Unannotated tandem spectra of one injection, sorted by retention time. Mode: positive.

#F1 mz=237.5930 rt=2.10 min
MZ, I(rel)
166.077, 100
164.059, 97
130.051, 84
150.063, 81
213.969, 67
148.056, 64
208.086, 53
133.090, 52
190.952, 51
145.067, 46
102.054, 44
180.093, 41
120.041, 34
213.989, 33

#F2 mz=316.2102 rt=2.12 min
MZ, I(rel)
316.210, 100
103.095, 15
97.067, 15
213.927, 15
102.092, 13

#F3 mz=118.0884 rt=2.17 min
MZ, I(rel)
118.086, 100
99.948, 4

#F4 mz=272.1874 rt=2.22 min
MZ, I(rel)
272.185, 100
172.941, 12
193.880, 9

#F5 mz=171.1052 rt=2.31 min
MZ, I(rel)
153.095, 100
111.080, 29
125.046, 25
125.097, 25

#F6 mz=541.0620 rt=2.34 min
MZ, I(rel)
271.035, 100
156.011, 15
510.005, 12
272.030, 11
96.041, 11
273.030, 11
321.930, 10
498.891, 9
157.189, 5
444.926, 5
272.129, 5
394.185, 3
271.860, 3
272.189, 2

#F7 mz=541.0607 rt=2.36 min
MZ, I(rel)
271.032, 100
156.011, 25
272.036, 11
157.017, 8
116.025, 6
156.042, 6
427.025, 6
273.033, 5
271.982, 4
524.062, 3
406.833, 3
271.760, 2
156.164, 1
360.998, 1

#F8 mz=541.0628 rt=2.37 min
MZ, I(rel)
271.032, 100
156.012, 16
272.037, 14
273.026, 4
271.076, 2
277.112, 2
116.033, 2
170.063, 2
265.968, 2
507.515, 2
364.947, 1
191.997, 1
158.008, 1
460.928, 1

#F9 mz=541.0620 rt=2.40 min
MZ, I(rel)
271.032, 100
156.012, 23
272.035, 15
273.028, 8
157.015, 3
108.044, 3
274.035, 3
507.486, 2
369.159, 2
498.494, 2
158.006, 2
499.491, 2
116.033, 1
197.072, 1

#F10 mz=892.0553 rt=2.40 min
MZ, I(rel)
622.029, 100
271.031, 33
272.039, 19
623.039, 14
703.332, 11
393.979, 10
156.010, 9
354.951, 9
807.995, 8
309.987, 7
352.937, 7
507.215, 7
808.778, 6
188.957, 6

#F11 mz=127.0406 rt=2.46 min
MZ, I(rel)
127.038, 100
110.011, 21
84.961, 18
109.064, 10

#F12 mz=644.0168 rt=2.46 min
MZ, I(rel)
567.768, 100
252.979, 85
381.838, 83
498.755, 76
304.781, 73
510.486, 68

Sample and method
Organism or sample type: Homo sapiens
Instrument: maXis
Preparation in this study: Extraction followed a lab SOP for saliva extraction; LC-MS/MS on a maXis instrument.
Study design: Cultures of human cells and their media were analysed by LC-MS on a maXis instrument.
Method: maXis
Material: cell culture
Title: Human cell cultures
